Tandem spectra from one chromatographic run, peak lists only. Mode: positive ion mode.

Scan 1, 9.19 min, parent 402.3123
strong (>30%): 97.065 100.990 112.133 121.972 145.102 149.136 162.972 173.093 173.129 177.091 183.111 185.128 187.135 191.101 200.117 203.124 219.220 220.203 231.136 237.117 282.178 301.215 306.287 356.269 357.281 361.261 367.289 381.311 382.235 382.296 383.291 384.319 387.300 390.789 399.321 400.318

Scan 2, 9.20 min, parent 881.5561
strong (>30%): 555.236
medium (5-30%): 149.127 347.061 397.202 419.312 420.311 489.297 509.225 511.319 537.216 538.228 548.282 550.363 553.257 554.250 556.238 779.447 878.938 879.948
weak (<5%): 107.966 227.970 265.173 309.160 324.195 325.181 411.206 435.343 451.343 467.335 486.342 551.366 555.384 557.321 562.339 574.270 821.238

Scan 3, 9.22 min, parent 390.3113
strong (>30%): 95.083 119.085 135.117 155.079 157.101 159.120 167.029 171.113 174.128 175.001 183.124 195.000 199.206 207.112 211.139 221.128 261.108 261.159 331.314 342.121 350.288 350.801 352.795 359.300 368.790 371.282 375.309 387.289 388.298

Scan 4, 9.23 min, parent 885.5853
strong (>30%): 555.233 556.243
medium (5-30%): 137.100 183.087 353.295 461.321 509.230 537.224 538.227 553.218 553.253 554.267 555.328 557.243 557.445
weak (<5%): 157.101 173.022 191.151 299.793 351.289 423.178 437.286 438.263 491.339 492.345 511.238 527.386 542.318 553.341 554.384 557.358 558.262 558.561 621.306 664.156 882.573

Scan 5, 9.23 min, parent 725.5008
strong (>30%): 353.300 393.184 395.310 686.434
medium (5-30%): 135.073 175.102 188.166 236.128 271.194 335.082 338.212 350.794 354.299 360.289 375.251 381.323 391.274 393.286 393.401 394.231 396.312 397.310 412.340 496.244 515.259 556.434 558.936 625.412 666.455 685.438 709.508 721.451 722.491 723.388 723.434 723.484

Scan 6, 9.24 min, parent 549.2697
strong (>30%): 448.221 461.193 476.225 477.262 478.269 503.244 504.244 505.260 521.250
medium (5-30%): 121.096 132.082 147.116 202.090 217.105 225.142 297.190 302.249 331.300 351.913 421.239 430.844 449.231 461.227 462.196 465.226 475.216 479.273 488.224 489.220 490.235 493.215 493.253 494.223 506.257 522.251 547.352

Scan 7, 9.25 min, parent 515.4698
strong (>30%): 350.292 350.794
medium (5-30%): 134.964 155.069 171.118 185.135 194.142 203.150 203.238 212.146 214.137 255.163 255.271 283.155 323.267 338.168 351.295 352.296 359.281 360.273 369.267 370.807 374.249 385.799 419.264 450.349 463.268 475.316 482.362 487.248 513.318
weak (<5%): 130.998 308.258 353.296 387.075 466.289

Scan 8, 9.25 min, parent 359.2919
strong (>30%): 118.956 119.988 128.940 134.080 155.007 161.090 162.991 189.018 190.008 191.023 201.002 204.027 205.030 206.036 209.041 219.049 220.924 229.164 249.183 250.170 267.267 301.156 317.194 321.173 339.281 341.302 342.296 343.278 350.294 351.047 356.229 356.321 356.799 357.401

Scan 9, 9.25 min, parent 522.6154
strong (>30%): 356.283 359.280 359.780 360.279 360.781 483.353 484.345
medium (5-30%): 118.959 163.132 166.991 168.977 194.059 195.014 219.052 224.199 232.133 238.117 239.231 247.126 253.123 270.312 313.303 350.287 350.789 358.282 361.279 445.278 452.036 482.703 485.332 497.246 507.327 507.399 519.431 519.971 520.359

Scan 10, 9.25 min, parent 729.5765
strong (>30%): 353.302 395.315 397.335 399.295 399.329 631.433 687.452 726.507
medium (5-30%): 131.089 184.893 243.936 343.282 348.706 350.790 354.303 372.291 375.220 392.218 393.255 394.329 395.200 396.314 401.009 403.283 406.216 461.315 466.564 535.323 671.397 685.498 688.514 696.443 711.398 726.549 727.415 727.548

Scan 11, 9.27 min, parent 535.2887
strong (>30%): 515.242 533.252
medium (5-30%): 123.009 236.137 238.142 419.219 433.203 434.242 435.252 436.249 441.207 447.213 448.222 449.260 456.227 461.244 461.319 463.284 471.181 473.223 476.214 486.212 487.193 500.222 501.229 502.229 503.211 505.254 506.229 507.271 508.283 509.278 516.243 517.256 518.241 533.367

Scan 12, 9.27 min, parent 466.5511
strong (>30%): 353.299 354.308
medium (5-30%): 131.158 137.097 161.019 167.083 177.000 197.225 198.159 214.252 242.289 243.293 259.262 271.131 299.166 311.252 329.198 346.272 351.932 363.294 365.304 371.309 381.274 385.233 388.274 403.300 417.342 422.023 423.322 435.334 436.190 439.350 445.265 449.323 463.331 464.331

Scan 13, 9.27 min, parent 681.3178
strong (>30%): 353.301
medium (5-30%): 354.305 517.220 563.259 580.271 663.273 664.284
weak (<5%): 350.294 355.303 436.220 461.193 462.240 464.258 465.189 478.194 479.205 480.212 489.232 515.203 516.215 518.224 535.254 545.210 561.229 564.265 579.260 581.269 582.278 589.242 590.234 607.248 636.282 663.415 665.291 678.464 679.440

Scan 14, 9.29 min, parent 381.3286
strong (>30%): 111.115 251.176 269.189 271.203 363.302 364.306
medium (5-30%): 109.101 112.119 157.100 159.113 169.096 181.096 187.142 197.129 199.146 209.129 211.144 213.162 217.155 223.146 227.143 237.164 239.177 241.188 252.180 253.193 254.193 255.206 270.190 295.243 307.237 321.254 323.272 357.191 361.289 379.282

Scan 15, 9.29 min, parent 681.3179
strong (>30%): 353.300
medium (5-30%): 163.109 208.078 354.302 361.120 368.124 379.333 436.226 462.230 463.212 466.555 479.209 501.181 517.220 518.216 519.233 535.266 536.284 563.260 564.263 565.244 565.278 579.245 580.261 589.239 590.248 637.295 662.391 663.279 664.285 665.279 678.434 679.311 679.351 679.365 679.442

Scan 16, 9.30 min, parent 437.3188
strong (>30%): 389.299 390.305 435.319
medium (5-30%): 105.071 135.077 160.121 161.134 162.099 164.148 186.061 200.872 214.177 224.148 235.144 237.120 239.141 241.189 245.184 251.189 270.245 271.330 274.072 321.216 327.218 340.191 350.663 360.243 368.912 369.277 377.313 390.682 399.277 405.324 417.325 418.262 419.280

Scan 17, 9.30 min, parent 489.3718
strong (>30%): 471.343
medium (5-30%): 99.004 158.965 164.150 184.117 204.138 229.113 230.090 235.129 295.189 303.277 329.054 350.290 353.299 362.295 363.272 371.777 387.262 390.293 403.280 412.332 418.294 431.798 439.279 448.370 449.297 451.310 452.325 461.269 463.323 470.343 472.347 473.342 473.736 486.348 487.354

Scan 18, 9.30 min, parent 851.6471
strong (>30%): 437.300 438.301
medium (5-30%): 205.126 255.128 269.295 275.266 338.219 353.313 355.259 363.306 391.847 404.112 407.335 419.285 424.886 434.317 435.322 435.508 436.277 436.333 440.309 455.310 456.317 484.935 497.334 503.188 508.219 513.392 514.706 525.308 566.328 643.417 646.384 647.868 720.430 803.473

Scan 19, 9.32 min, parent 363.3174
strong (>30%): 155.081 157.099 159.112
medium (5-30%): 107.082 111.117 119.087 128.065 129.068 131.126 141.067 142.075 144.090 149.129 154.079 158.962 161.132 166.079 172.116 176.998 179.082 183.122 195.120 199.149 209.136 211.149 214.175 223.148 226.966 251.179 253.193 302.217 311.175 317.719 318.130 356.122 361.243

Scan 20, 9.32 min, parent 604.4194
strong (>30%): 104.053 107.080 137.014 180.072 189.166 225.125 245.150 286.183 291.185 292.127 354.164 354.238 357.246 360.202 374.018 451.312 459.211 469.281 476.305 479.782 489.324 531.343 533.257 539.864 560.324 561.125 562.366 568.495 582.134 583.420 601.377 602.394

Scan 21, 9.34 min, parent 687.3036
strong (>30%): 353.299 354.308
medium (5-30%): 123.117 165.088 173.098 181.019 257.055 280.132 283.068 297.214 310.838 311.182 333.223 335.184 341.323 355.272 357.218 408.763 424.776 446.281 470.230 508.224 531.219 544.364 578.280 613.233 615.265 620.423 664.463 669.266 669.427 684.378 684.435 685.338 685.432 685.541

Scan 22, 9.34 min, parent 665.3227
strong (>30%): 517.215 529.211 545.215 546.245 563.258 573.248 574.256 601.244 647.287
medium (5-30%): 146.121 171.077 254.286 315.152 326.197 353.296 353.356 380.097 474.199 487.209 500.209 501.216 502.203 514.198 518.229 519.235 527.231 528.206 532.215 540.832 545.256 564.271 586.325 603.332 619.247 661.501 663.454

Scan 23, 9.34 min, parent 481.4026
strong (>30%): 338.276 378.273 379.277 437.298 438.304 455.311 463.374 479.322 479.358
medium (5-30%): 169.081 182.105 201.123 228.168 245.147 253.177 281.212 282.167 295.220 304.231 324.234 337.279 364.282 368.286 380.285 382.269 394.333 401.304 411.294 417.292 438.245 441.251 442.334 443.323 456.315 456.350 478.379

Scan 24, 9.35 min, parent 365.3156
strong (>30%): 363.301
medium (5-30%): 116.071 121.096 128.060 129.063 142.081 151.114 155.091 157.099 159.117 160.121 187.953 209.133 225.160 259.130 277.854 305.037 305.190 322.269 355.717 362.249 363.169 363.211

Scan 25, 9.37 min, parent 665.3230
strong (>30%): 487.214 573.248 647.285 648.291 663.441
medium (5-30%): 198.976 218.108 226.948 227.195 263.125 301.208 339.285 353.301 488.214 492.195 500.216 517.215 532.217 559.477 563.267 564.268 574.242 575.257 598.392 601.244 602.250 617.236 618.271 619.248 620.279 649.293 661.450 662.407 662.477 663.339 663.560

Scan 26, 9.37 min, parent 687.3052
strong (>30%): 149.095 255.103 269.112 353.299 354.302 379.236 429.375 438.225 451.787 468.557 538.649 625.413 641.425 655.424 685.438 685.517
medium (5-30%): 223.136 243.961 249.196 268.192 336.172 341.169 342.810 366.215 368.885 377.297 415.215 451.195 468.273 484.472 537.200 569.417 591.440 615.243 643.160 643.216

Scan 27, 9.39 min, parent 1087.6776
strong (>30%): 687.276 688.280
medium (5-30%): 689.280
weak (<5%): 192.104 216.142 226.949 373.148 443.080 528.543 570.063 574.433 586.942 607.409 608.488 639.400 642.247 647.284 648.291 672.372 674.392 675.255 675.302 685.429 688.191 688.379 688.688 690.285 691.279 691.436 692.436 695.288 743.434 1031.489 1036.520 1071.699 1084.822

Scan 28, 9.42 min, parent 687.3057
strong (>30%): 332.294 353.299 354.304 381.289 483.309 613.239 614.247 641.240 670.269 685.437
medium (5-30%): 230.166 256.918 264.875 311.197 331.231 409.134 415.270 435.280 507.722 535.163 551.203 552.205 554.222 557.088 570.210 585.224 597.250 598.251 615.254 642.228 643.232 643.278 645.434 671.272 683.453 684.462

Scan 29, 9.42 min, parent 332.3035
strong (>30%): 111.113 186.012 253.161 308.905 328.232

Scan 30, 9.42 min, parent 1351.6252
strong (>30%): 687.276 688.281
medium (5-30%): 673.300 689.286 690.279 699.178 764.497
weak (<5%): 158.970 294.944 359.149 362.923 377.243 395.180 434.172 468.174 495.322 522.530 532.280 579.401 613.232 630.653 649.303 669.357 686.286 686.495 689.376 703.242 706.359 737.325 783.467 791.124 810.868 857.461 904.913 904.955 957.549

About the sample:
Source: Cyanobacteria
Acquired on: maXis
Preparation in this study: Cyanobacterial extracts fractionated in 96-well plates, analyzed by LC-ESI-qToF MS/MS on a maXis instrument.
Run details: method: LC-ESI-qToF MS/MS, maXis
Study: Cyanobacteria
Accession: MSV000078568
